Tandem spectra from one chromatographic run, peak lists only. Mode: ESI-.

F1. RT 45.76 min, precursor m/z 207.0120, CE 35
121.963  26
142.993  323
147.067  108
149.060  120
150.931  48
152.985  30
162.954  999
164.966  195
166.806  37
178.989  96
181.043  51
185.153  37
186.963  47
189.114  332

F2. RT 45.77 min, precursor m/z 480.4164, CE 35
305.845  129
346.210  367
364.320  251
410.897  256
413.074  407
416.224  212
416.966  162
418.498  117
421.011  464
433.754  738
434.768  590
435.403  196
436.072  402
438.755  413
462.301  899
463.100  762
465.823  156
470.909  999

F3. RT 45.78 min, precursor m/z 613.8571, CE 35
298.988  150
408.044  331
442.388  269
443.968  347
446.208  178
452.247  451
453.373  396
523.874  982
528.406  379
529.828  699
561.670  670
567.802  305
581.817  999
586.099  133
595.159  524
596.198  588
605.238  566

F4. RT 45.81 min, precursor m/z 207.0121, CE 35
121.101  45
135.140  51
142.940  294
146.892  185
151.005  41
162.932  999
165.039  147
173.190  70
178.919  83
181.051  24
189.210  275
190.858  30

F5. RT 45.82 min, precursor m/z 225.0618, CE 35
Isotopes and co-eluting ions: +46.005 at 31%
207.155  999
209.024  34

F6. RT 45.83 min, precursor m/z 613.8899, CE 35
383.109  999
503.046  552
524.148  180
526.425  231
529.621  457
555.644  287
556.676  280
562.151  231
564.862  557
568.206  978
588.486  264
589.259  256
593.903  380
595.650  395
596.321  390

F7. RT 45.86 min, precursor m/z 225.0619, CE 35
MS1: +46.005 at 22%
207.100  999
209.001  33

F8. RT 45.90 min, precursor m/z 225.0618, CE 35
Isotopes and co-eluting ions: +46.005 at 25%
207.034  999
208.998  49

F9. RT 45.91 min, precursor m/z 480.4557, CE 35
243.131  163
281.093  252
286.880  394
317.193  146
321.326  254
331.169  418
376.100  398
400.293  786
412.797  164
417.458  392
419.033  375
420.155  351
433.927  999
437.068  217
444.210  447
445.083  799
448.929  361
449.899  164
459.174  358
461.490  868
463.000  450
471.355  164

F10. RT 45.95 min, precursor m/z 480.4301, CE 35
201.138  120
262.255  338
281.000  324
332.056  180
405.872  343
412.978  266
417.695  145
419.312  435
433.717  999
435.810  466
437.191  277
450.411  285
457.189  383
457.821  213
462.097  370
462.887  580
464.708  296
470.874  462
478.571  180

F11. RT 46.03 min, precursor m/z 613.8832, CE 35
217.992  94
384.099  216
426.023  163
447.510  100
455.963  105
493.261  151
499.764  323
528.041  82
539.755  255
545.684  208
552.007  179
566.664  93
567.821  642
573.000  76
586.140  158
595.636  999
596.385  567
604.412  390
605.576  322

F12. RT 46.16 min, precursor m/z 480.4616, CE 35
234.929  200
268.978  99
281.017  215
292.100  196
316.024  124
331.116  180
336.972  207
377.271  132
384.138  91
386.010  401
388.920  132
391.803  246
393.225  149
400.267  312
406.242  265
408.114  188
412.798  404
421.197  75
423.213  83
434.202  999
435.074  586
436.437  548
437.265  231
438.451  172
439.990  196
441.271  77
443.717  75
462.564  240

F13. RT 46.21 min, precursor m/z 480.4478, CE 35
168.852  167
240.973  249
378.944  76
387.120  68
394.722  454
403.979  122
412.981  572
433.977  574
434.878  348
436.070  999
437.419  142
439.127  208
441.200  316
444.176  69
458.036  258
465.760  143
471.886  208

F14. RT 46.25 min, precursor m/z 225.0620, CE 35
180.937  30
207.150  999
208.965  74

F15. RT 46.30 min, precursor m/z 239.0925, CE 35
70.921  63
138.143  63
150.866  112
154.975  233
170.837  133
180.922  373
193.099  176
195.194  775
203.181  87
206.974  66
211.230  508
221.124  491
223.112  999
224.066  75
224.844  89

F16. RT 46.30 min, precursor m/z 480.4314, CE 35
192.004  218
237.068  215
267.060  102
308.228  215
333.264  216
343.935  349
407.162  215
413.327  312
417.386  999
418.210  134
427.091  296
433.994  828
434.897  704
436.027  185
442.184  379
459.750  721
461.359  135
462.050  226
462.991  274

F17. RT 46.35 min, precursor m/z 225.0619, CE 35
179.065  21
181.120  31
207.066  999
208.918  82

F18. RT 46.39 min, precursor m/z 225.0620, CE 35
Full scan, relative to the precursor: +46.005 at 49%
178.965  24
181.053  27
205.002  25
207.074  999
209.003  136

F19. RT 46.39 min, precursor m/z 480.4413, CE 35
278.279  139
346.671  73
390.958  66
394.702  79
423.056  106
434.275  67
435.851  291
436.998  656
463.069  89
471.270  999

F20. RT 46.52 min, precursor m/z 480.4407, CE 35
170.889  94
231.025  199
280.962  160
281.749  160
304.955  369
319.096  334
332.317  213
349.165  160
350.260  242
373.994  121
382.383  160
392.282  558
398.965  122
423.847  620
430.116  212
434.915  999
436.064  240
437.055  360
439.102  163
461.988  670
463.140  390
470.803  721
471.841  108

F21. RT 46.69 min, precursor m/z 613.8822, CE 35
209.770  181
364.729  259
467.338  377
468.116  257
494.246  548
554.229  999
567.007  361
567.955  572
569.376  454
571.296  128
585.519  76
591.832  118
593.986  182
595.972  97

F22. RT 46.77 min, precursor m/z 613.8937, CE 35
185.212  205
423.384  292
451.513  179
472.065  153
515.890  177
523.887  221
528.633  133
545.689  265
567.232  352
567.954  248
568.676  351
569.524  207
572.616  250
578.349  148
583.227  999
585.196  105
595.574  853
596.255  698
605.499  277

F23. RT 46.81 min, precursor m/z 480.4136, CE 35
165.135  60
168.884  60
213.065  49
267.183  60
331.106  93
344.026  65
380.276  146
394.374  87
402.966  97
406.021  125
408.009  71
409.002  114
412.036  92
433.922  999
435.064  211
436.307  371
436.921  38
441.950  93
444.376  291
451.961  58
454.875  167
458.827  84
461.980  88
466.402  93
471.128  140
472.023  237

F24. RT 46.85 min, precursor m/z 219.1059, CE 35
175.098  46
201.035  999

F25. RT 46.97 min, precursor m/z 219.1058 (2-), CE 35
175.030  88
201.082  999
201.967  21
203.057  25

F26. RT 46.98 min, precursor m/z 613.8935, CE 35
191.086  248
236.823  206
339.109  613
391.062  581
488.352  267
498.292  590
526.888  347
545.559  331
546.431  226
551.503  968
567.619  269
568.384  510
570.049  306
574.625  920
585.570  999
596.537  289
604.811  569

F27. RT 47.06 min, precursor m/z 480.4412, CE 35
169.081  101
218.948  225
243.192  157
251.061  318
334.812  199
346.136  160
365.112  498
393.110  158
433.881  679
447.196  60
457.349  137
460.922  255
461.799  667
463.230  999
470.727  563

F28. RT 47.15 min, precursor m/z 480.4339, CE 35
359.893  276
362.290  438
376.234  226
384.323  387
401.360  269
409.697  229
412.230  82
416.403  98
417.125  130
418.990  90
421.270  108
434.208  999
435.054  229
443.383  74
445.112  82
453.548  602
460.047  308
461.980  999
463.120  753
471.722  84

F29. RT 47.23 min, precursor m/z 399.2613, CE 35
186.173  102
257.212  27
331.204  21
339.379  999
352.936  47
355.248  77
356.317  308
381.128  35

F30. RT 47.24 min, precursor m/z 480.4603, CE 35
171.954  60
194.041  67
268.999  67
294.206  48
295.827  159
326.796  179
331.972  213
336.216  67
344.112  126
352.936  54
375.144  113
388.431  87
392.204  113
401.267  128
406.349  134
411.869  178
420.077  54
426.444  55
430.337  113
432.302  251
434.533  100
436.265  999
437.012  119
442.180  121
457.501  67
459.861  133
462.319  771
463.273  134
471.049  156

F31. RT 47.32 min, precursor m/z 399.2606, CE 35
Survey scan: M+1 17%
186.172  152
339.341  999
356.201  249

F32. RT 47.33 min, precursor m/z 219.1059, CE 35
175.030  92
201.091  999
203.226  30

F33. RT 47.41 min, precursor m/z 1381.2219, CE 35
1380.561  999

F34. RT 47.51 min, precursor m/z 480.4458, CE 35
230.873  200
249.938  138
280.850  287
328.377  150
331.055  999
332.194  238
362.075  220
389.949  335
404.041  163
405.104  371
409.323  367
411.667  288
418.212  105
420.175  138
434.007  879
436.448  212
441.008  227
445.148  497
451.812  397
462.150  187
463.176  435
470.803  276

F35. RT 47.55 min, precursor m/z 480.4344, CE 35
218.963  119
230.961  97
276.979  209
307.216  119
343.896  156
351.152  102
390.897  65
392.757  41
399.899  52
408.339  104
412.177  109
413.109  182
415.197  159
422.373  197
435.018  63
435.838  238
447.470  237
449.716  188
457.191  672
461.886  999
463.373  192
470.865  103

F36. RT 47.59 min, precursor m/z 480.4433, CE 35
267.164  151
299.041  175
331.087  391
332.017  270
351.815  281
384.312  241
396.014  589
411.926  709
412.911  414
415.918  202
417.923  123
422.664  175
423.475  127
434.031  297
434.987  429
437.023  256
444.425  999
460.782  575
461.783  826
463.164  189
471.888  215

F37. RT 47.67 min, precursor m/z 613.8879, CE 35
223.223  223
261.099  679
339.018  692
390.189  160
486.056  112
505.757  999
512.355  128
530.050  470
540.070  948
550.763  408
551.616  129
567.052  378
567.961  691
569.506  128
570.446  379
573.840  191
576.231  221
578.285  160
581.375  379
583.916  258
595.331  960
596.211  425
600.079  240

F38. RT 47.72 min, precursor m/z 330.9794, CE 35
110.994  21
174.179  26
213.127  20
225.237  57
231.164  68
234.962  39
244.941  91
253.184  30
267.221  39
269.219  102
271.012  22
273.203  45
285.051  999
286.332  59
287.185  57
295.191  219
311.168  61
313.228  656
315.172  63

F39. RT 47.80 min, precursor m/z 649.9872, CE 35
317.372  201
426.290  138
510.051  380
538.022  191
542.554  799
567.378  453
575.216  223
581.909  161
588.336  237
594.920  310
603.028  413
603.890  999
606.438  831
607.408  97
627.032  307
632.222  742

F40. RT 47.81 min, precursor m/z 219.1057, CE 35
175.120  65
201.114  999
203.180  31

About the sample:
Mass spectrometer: LTQ-FT (Thermo Fisher Scientific)
Sample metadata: blank or medium control
Title: LC-MS analysis of parsley
